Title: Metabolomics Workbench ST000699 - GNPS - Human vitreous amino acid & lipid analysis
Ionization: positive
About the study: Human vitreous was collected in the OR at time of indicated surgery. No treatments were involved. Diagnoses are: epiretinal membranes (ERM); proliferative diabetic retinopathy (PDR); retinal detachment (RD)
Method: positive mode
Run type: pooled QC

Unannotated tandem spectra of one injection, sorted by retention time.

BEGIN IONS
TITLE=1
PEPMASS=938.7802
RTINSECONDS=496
391.2842 100
548.5008 53
475.4142 40
938.7709 27
419.3516 22
149.0234 13
279.1606 8
531.4733 7
167.0356 5
408.3146 4
167.0695 4
261.1473 3
149.0591 3
END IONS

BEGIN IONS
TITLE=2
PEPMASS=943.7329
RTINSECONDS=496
413.2653 100
943.7366 44
553.4567 28
END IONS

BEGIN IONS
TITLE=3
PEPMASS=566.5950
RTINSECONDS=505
566.5963 100
549.5652 45
59.0633 23
531.5394 7
531.5245 6
549.5136 6
88.1116 5
520.5396 4
267.2713 3
549.3650 3
461.9242 3
399.3082 2
391.2774 2
549.4493 2
475.4858 2
265.2770 2
264.2674 2
176.1234 2
283.2839 2
534.5113 1
59.0850 1
531.5005 1
END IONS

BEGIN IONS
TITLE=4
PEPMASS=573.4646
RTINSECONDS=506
384.3191 100
383.3172 37
59.0631 30
412.3564 18
356.2916 14
411.3519 14
355.2829 13
412.3411 8
155.1425 5
182.1891 5
299.2251 3
328.2531 3
156.1466 3
102.1287 2
327.2520 2
END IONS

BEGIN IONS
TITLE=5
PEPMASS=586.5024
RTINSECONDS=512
586.4943 100
88.1130 59
425.3559 14
551.5074 13
397.3009 11
569.4492 9
327.2539 8
59.0619 5
413.2557 5
383.3189 5
569.4131 5
313.2765 5
369.2659 5
429.1802 3
383.3048 3
425.3833 2
415.2533 2
133.0889 2
425.3265 2
89.0863 1
88.0759 1
155.1429 1
END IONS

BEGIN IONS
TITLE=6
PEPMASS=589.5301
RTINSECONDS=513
589.5331 100
59.0637 28
225.1497 4
400.2745 2
59.0840 2
88.1139 1
529.2688 1
END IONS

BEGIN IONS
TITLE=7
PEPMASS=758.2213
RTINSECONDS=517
758.2182 100
503.1071 37
281.0510 37
429.0884 27
341.0179 19
355.0699 17
415.0366 16
221.0838 10
299.0614 8
147.0649 4
326.9656 4
359.0277 3
207.0317 3
295.1026 3
149.0442 2
755.7846 2
741.1944 2
266.9984 2
475.0031 2
225.0421 2
369.1230 1
400.9834 1
END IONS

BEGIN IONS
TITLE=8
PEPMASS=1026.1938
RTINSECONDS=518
1026.1915 100
993.1346 38
905.0634 33
816.9879 16
1009.1639 11
742.9756 7
831.0491 6
728.9196 4
221.0838 4
608.9910 3
683.0103 3
594.9326 2
534.9692 1
281.0502 1
549.0224 1
668.9491 1
919.1241 1
460.9495 1
475.0014 1
355.0680 1
END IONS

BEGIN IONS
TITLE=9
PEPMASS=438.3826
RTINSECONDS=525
438.3787 100
397.2877 56
239.1477 50
421.3564 18
133.0814 16
229.9632 7
88.1107 6
285.1786 4
89.1121 3
173.0406 3
155.0235 2
89.0618 2
END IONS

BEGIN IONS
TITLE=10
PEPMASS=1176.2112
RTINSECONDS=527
1176.2069 100
1069.1283 67
1053.0969 59
965.0212 34
1159.1782 17
1141.1671 7
876.9564 7
891.0157 5
1039.0449 4
742.9698 3
802.9394 3
1127.1215 3
788.8885 2
221.0837 2
950.9764 2
668.9588 2
1143.1569 2
END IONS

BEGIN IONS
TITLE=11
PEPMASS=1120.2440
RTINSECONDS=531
1120.2389 100
997.1291 30
1013.1598 27
909.0607 15
1103.2123 12
1085.1945 8
908.0590 5
1071.1456 5
996.1317 5
1012.1600 4
907.0596 4
820.9927 3
983.0713 3
1087.1732 2
995.1350 2
1011.1541 2
835.0389 2
221.0827 2
820.0110 2
746.9715 1
819.9728 1
818.9901 1
END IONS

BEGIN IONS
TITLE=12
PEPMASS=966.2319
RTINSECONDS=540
966.2234 100
933.1669 36
949.1968 22
845.0916 21
757.0254 11
683.0067 8
668.9526 7
221.0834 6
771.0778 6
594.9384 5
534.9703 4
549.0212 3
608.9908 2
281.0497 2
623.0314 2
475.0015 2
355.0706 2
460.9521 1
147.0653 1
400.9850 1
563.0665 1
415.0317 1
END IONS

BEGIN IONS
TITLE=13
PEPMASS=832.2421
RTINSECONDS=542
832.2362 100
355.0696 45
281.0509 14
429.0880 9
503.1060 9
221.0842 8
415.0357 7
341.0176 6
577.1243 5
299.0613 3
815.2112 2
295.1022 2
266.9990 2
400.9826 2
829.5618 2
489.0536 2
147.0650 1
207.0317 1
326.9663 1
369.1216 1
359.0278 1
END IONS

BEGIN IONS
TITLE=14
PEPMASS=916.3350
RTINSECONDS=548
814.4150 100
916.3279 84
102.1286 63
814.3932 45
611.8782 38
851.5262 29
839.4988 29
814.4501 25
268.9765 25
821.4752 21
813.3997 20
881.5325 13
881.5563 13
863.5531 12
711.3627 11
712.3813 8
839.4727 5
886.3538 4
880.7700 4
612.8930 4
60.0825 2
END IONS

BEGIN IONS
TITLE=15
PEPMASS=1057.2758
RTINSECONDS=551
1057.2731 100
1040.2444 30
950.1957 27
934.1661 20
846.0822 9
920.1123 7
757.0168 6
1008.1926 5
1024.1985 5
1022.2369 4
684.0115 4
845.0837 4
758.0114 4
772.0765 4
846.1191 4
1022.2632 3
1008.1594 3
758.0339 3
608.9786 3
221.0849 3
549.0217 3
860.1477 3
END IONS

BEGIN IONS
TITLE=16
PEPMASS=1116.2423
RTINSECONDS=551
1009.1633 100
1116.2390 77
993.1338 76
905.0597 46
816.9910 14
1099.2117 12
742.9625 6
831.0366 6
919.1071 4
594.9434 3
221.0839 3
1005.9181 3
1099.2507 3
742.9944 2
831.0705 2
989.9487 2
923.0651 2
728.9168 2
608.9916 2
END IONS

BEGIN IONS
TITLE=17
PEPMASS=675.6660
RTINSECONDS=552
640.6276 100
360.3523 70
675.6650 22
658.6387 4
END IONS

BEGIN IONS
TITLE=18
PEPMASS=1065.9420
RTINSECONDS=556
391.2845 100
640.6276 72
675.6644 27
1065.9393 21
149.0233 10
279.1589 7
360.3521 4
658.6366 4
408.3109 4
261.1490 3
167.0336 3
END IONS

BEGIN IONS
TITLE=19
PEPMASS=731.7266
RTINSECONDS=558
731.7200 100
74.0991 32
640.6570 5
59.0669 2
368.3281 1
END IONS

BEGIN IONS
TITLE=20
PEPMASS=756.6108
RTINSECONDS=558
756.6013 100
696.5818 41
337.2404 20
355.2538 6
397.2904 3
714.5961 2
416.3063 2
636.5293 1
END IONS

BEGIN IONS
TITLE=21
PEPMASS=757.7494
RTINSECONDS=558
697.5884 100
757.7432 53
337.2431 30
338.2452 26
100.1127 22
356.2545 11
715.5986 9
355.2540 8
696.5828 6
413.2549 4
417.3010 3
416.3075 2
739.5815 2
697.6545 2
END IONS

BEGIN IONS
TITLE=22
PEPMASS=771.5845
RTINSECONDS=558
771.5795 100
711.5615 36
431.2827 18
640.6210 17
352.2186 12
753.5706 9
370.2366 9
680.6124 9
449.2955 3
360.3411 3
736.5104 3
706.4667 2
640.6615 2
491.3164 2
114.0942 2
360.3593 1
343.2493 1
381.2197 1
END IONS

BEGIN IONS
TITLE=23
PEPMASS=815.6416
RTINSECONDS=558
756.6040 100
755.5992 47
815.6348 30
696.5912 22
757.6160 12
337.2454 9
695.5831 8
640.6487 6
780.5307 6
755.5408 5
774.5710 4
756.6505 4
355.2458 4
696.5626 4
714.5536 3
774.5940 3
774.6208 2
END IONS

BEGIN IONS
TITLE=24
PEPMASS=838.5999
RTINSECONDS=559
778.5883 100
419.2470 12
761.4965 6
498.3125 3
680.6337 3
END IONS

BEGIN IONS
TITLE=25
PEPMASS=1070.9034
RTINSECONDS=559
680.6206 100
413.2661 90
1070.8961 83
414.2701 2
663.4481 2
679.6036 2
END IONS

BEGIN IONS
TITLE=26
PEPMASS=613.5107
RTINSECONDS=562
613.5093 100
59.0636 40
459.3100 22
413.2606 17
347.1804 12
578.5245 10
458.0103 9
403.2380 8
358.0714 8
357.0732 8
281.0474 7
553.1970 5
END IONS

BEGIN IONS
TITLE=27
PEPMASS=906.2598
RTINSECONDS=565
906.2564 100
429.0890 35
355.0704 25
341.0186 8
281.0516 7
221.0846 6
503.1070 4
889.2308 3
295.1031 3
415.0367 2
651.1451 2
903.3438 1
299.0617 1
359.0290 1
577.1259 1
369.1223 1
489.0553 1
207.0322 1
400.9846 1
266.9993 1
225.0431 1
147.0653 1
END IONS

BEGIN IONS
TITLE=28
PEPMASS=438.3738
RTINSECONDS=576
421.3505 100
438.3725 98
239.1457 69
88.1149 31
377.9635 31
397.2946 18
341.2605 17
89.0599 14
317.9258 12
151.0963 9
352.0126 9
133.0873 8
397.2785 8
102.1301 7
155.0294 6
403.2811 5
256.9614 4
END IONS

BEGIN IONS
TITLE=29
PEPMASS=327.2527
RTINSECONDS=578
327.2524 100
266.9889 29
224.9792 24
127.1107 20
57.0739 13
251.0518 6
109.0984 6
168.0592 5
137.0322 3
267.0094 3
223.0183 3
153.0590 2
98.9850 2
89.1144 2
END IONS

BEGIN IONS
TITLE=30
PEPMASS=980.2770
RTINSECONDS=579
980.2769 100
429.0902 24
503.1089 20
355.0710 16
281.0521 12
341.0190 6
221.0850 6
963.2535 4
415.0374 4
295.1039 3
299.0621 3
369.1235 2
977.1226 1
207.0331 1
359.0285 1
489.0561 1
725.1660 1
147.0656 1
400.9851 1
225.0427 1
577.1279 1
239.0951 1
END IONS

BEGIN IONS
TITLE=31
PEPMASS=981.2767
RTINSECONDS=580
981.2776 100
429.0901 14
430.0911 12
504.1098 11
503.1088 11
355.0711 11
281.0523 9
356.0721 6
221.0850 5
341.0181 4
964.2526 4
282.0524 4
415.0373 2
342.0185 2
963.7263 2
299.0621 2
295.1041 2
416.0386 2
222.0856 1
369.1228 1
978.1192 1
207.0327 1
END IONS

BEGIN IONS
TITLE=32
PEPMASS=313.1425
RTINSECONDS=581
149.0249 100
91.0548 85
205.0854 59
313.1396 37
226.9850 10
105.0265 7
239.0657 6
169.9219 5
121.0285 4
END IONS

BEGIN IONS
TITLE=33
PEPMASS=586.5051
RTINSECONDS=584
586.4970 100
88.1132 82
425.3587 42
569.4252 27
327.2531 20
355.2874 7
551.5201 7
413.2699 7
383.3158 6
439.3684 6
383.3034 6
133.0831 5
225.2118 4
569.5130 2
551.5062 2
59.0603 2
END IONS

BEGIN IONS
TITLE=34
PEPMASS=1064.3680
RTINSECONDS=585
1064.3627 100
102.1293 32
END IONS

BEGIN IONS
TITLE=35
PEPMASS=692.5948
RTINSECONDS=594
692.5951 100
675.5724 27
455.3548 15
613.2465 10
577.5159 10
627.3072 7
675.5953 7
397.3067 7
191.1781 7
328.9471 6
187.1079 6
415.3200 6
675.6880 5
657.3458 5
356.9804 5
161.0971 5
123.1155 5
205.1236 4
314.9357 3
675.6071 3
675.7159 3
191.1066 3
END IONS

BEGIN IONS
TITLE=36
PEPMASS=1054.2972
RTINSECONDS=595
1054.2913 100
355.0699 24
429.0880 16
503.1067 14
281.0512 9
1037.2672 7
221.0840 6
577.1249 5
341.0179 4
415.0365 3
295.1027 3
369.1213 2
299.0613 2
1050.8988 2
207.0316 1
489.0551 1
1021.2369 1
799.1804 1
359.0284 1
239.0945 1
266.9986 1
147.0651 1
END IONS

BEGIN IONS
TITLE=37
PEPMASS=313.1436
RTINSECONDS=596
149.0229 100
91.0545 67
205.0880 25
271.9486 21
296.1968 13
269.0366 11
289.9584 6
239.0686 6
253.0064 4
195.1553 4
107.0815 4
144.9778 3
105.0285 3
91.0827 3
226.9805 2
62.9854 2
END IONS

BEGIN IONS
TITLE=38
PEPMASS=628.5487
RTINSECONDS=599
628.5461 100
439.3758 50
467.4083 50
102.1279 17
411.3473 16
355.2816 15
383.3147 11
327.2469 9
611.5607 5
355.0715 4
88.1129 3
467.2321 3
183.1805 3
429.0807 3
531.3911 2
445.1126 2
415.2495 2
127.1100 2
495.4437 1
133.0834 1
467.3603 1
327.2334 1
END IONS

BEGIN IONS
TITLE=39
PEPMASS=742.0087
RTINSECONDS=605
742.0059 100
577.8530 27
659.9286 12
523.4651 1
524.4739 1
496.4431 1
576.8396 1
739.6315 1
END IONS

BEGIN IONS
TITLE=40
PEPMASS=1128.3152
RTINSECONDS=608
1128.3108 100
429.0882 17
355.0697 15
503.1065 7
1111.2870 6
281.0508 5
221.0839 4
295.1024 3
341.0168 2
577.1247 2
369.1216 2
415.0362 2
1124.6803 1
651.1433 1
299.0611 1
1095.2556 1
207.0314 1
489.0541 1
873.1984 1
359.0281 1
END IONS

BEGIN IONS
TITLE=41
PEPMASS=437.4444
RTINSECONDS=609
88.1127 100
256.9613 77
377.2482 43
437.4492 34
103.1315 26
274.9769 18
396.2980 17
316.9870 16
384.3310 13
377.2030 13
350.3456 12
104.9889 9
396.2650 9
420.3211 7
149.0244 5
420.3391 4
END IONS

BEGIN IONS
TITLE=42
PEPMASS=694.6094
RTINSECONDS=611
579.5344 100
694.6143 57
677.5796 15
457.3669 11
485.4031 9
153.0906 5
411.3239 3
247.2455 3
149.1324 2
189.1297 2
205.1174 2
471.3723 2
219.1473 2
155.0098 2
201.1218 2
END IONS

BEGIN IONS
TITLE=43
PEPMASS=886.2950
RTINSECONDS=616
886.2941 100
581.8352 43
613.8884 25
582.8391 4
580.8279 4
612.8875 2
614.8965 2
END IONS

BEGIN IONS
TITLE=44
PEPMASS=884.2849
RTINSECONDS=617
884.2835 100
579.8198 25
580.8284 24
611.8751 14
612.8855 11
581.8286 9
613.8821 4
877.7213 4
610.8802 1
877.7526 1
866.8025 1
663.6068 1
613.9188 1
582.8291 1
END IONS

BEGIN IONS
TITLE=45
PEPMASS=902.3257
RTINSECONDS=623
902.3213 100
597.8611 52
613.8889 27
598.8651 4
596.8550 4
614.8940 2
612.8833 2
END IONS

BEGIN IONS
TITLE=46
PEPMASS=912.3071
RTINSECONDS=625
912.3122 100
608.8588 23
607.8516 20
609.8644 19
610.8707 15
611.8773 12
612.8840 7
613.8907 3
606.8470 2
909.3650 1
END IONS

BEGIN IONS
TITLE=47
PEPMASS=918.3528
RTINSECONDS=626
613.8891 100
918.3472 90
614.8975 36
612.8839 35
615.5145 7
611.9133 6
615.8948 6
915.3975 5
END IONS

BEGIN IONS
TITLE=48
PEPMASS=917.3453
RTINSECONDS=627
612.8810 100
917.3381 94
613.8876 78
611.8764 28
614.8945 19
914.3863 5
610.9038 4
END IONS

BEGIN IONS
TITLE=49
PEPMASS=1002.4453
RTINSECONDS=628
1002.4423 100
102.1289 31
920.2851 10
103.1316 1
60.0835 1
END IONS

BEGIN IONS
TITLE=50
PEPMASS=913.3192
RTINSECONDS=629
913.3170 100
609.8651 35
608.8578 30
610.8707 28
611.8761 20
612.8813 13
613.8891 5
607.8502 3
614.8878 1
910.3707 1
END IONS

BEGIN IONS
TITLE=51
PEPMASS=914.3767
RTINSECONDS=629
610.8715 100
609.8643 90
611.8772 77
612.8832 46
613.8896 19
608.8584 11
614.8914 3
911.3777 2
END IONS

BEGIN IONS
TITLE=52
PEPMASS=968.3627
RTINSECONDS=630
968.3494 100
908.3088 30
908.3441 20
69.0476 19
71.0618 2
END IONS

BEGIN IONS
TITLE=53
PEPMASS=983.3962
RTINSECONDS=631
983.3943 100
924.3189 20
923.2848 14
88.1141 11
924.2866 3
608.8746 2
80.9467 1
357.0662 1
END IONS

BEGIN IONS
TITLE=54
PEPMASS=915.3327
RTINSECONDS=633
915.3291 100
611.8763 36
610.8702 33
612.8810 23
613.8879 8
609.8640 3
614.8919 1
912.3853 1
END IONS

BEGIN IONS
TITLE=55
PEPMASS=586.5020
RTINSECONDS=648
586.5040 100
88.1128 83
425.3177 11
425.3376 10
327.2561 8
569.4180 6
569.4351 6
133.0805 4
383.3195 4
424.0088 4
551.4820 3
397.3044 3
221.1397 3
127.1127 3
425.3591 2
551.4979 2
END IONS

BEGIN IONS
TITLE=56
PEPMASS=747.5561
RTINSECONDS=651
747.5571 100
369.3484 24
319.1942 21
379.2151 13
337.2099 5
287.2725 2
161.1306 2
259.2374 1
243.2126 1
149.1444 1
147.1131 1
415.0373 1
135.1096 1
189.1662 1
687.1968 1
165.1617 1
149.1315 1
257.2194 1
229.1944 1
END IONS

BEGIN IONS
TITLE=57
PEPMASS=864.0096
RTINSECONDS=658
855.8007 100
786.6864 96
590.5576 87
579.5400 82
846.8277 50
END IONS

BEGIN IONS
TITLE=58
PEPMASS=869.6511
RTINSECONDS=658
581.5408 100
582.5436 73
580.5354 62
579.5366 12
END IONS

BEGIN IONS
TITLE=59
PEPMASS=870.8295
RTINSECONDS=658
870.8309 100
582.5437 44
581.5416 30
583.5475 26
580.5385 12
579.5307 2
END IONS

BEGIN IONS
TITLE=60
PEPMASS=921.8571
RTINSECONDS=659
921.8492 100
861.5721 20
886.7188 16
874.6938 13
817.6077 10
886.7599 8
861.7419 8
839.8499 8
835.5811 8
856.7051 5
835.6158 5
830.8452 5
856.6844 4
615.8973 4
488.1981 4
904.7742 3
862.5915 3
861.4810 3
856.7361 3
59.0657 2
END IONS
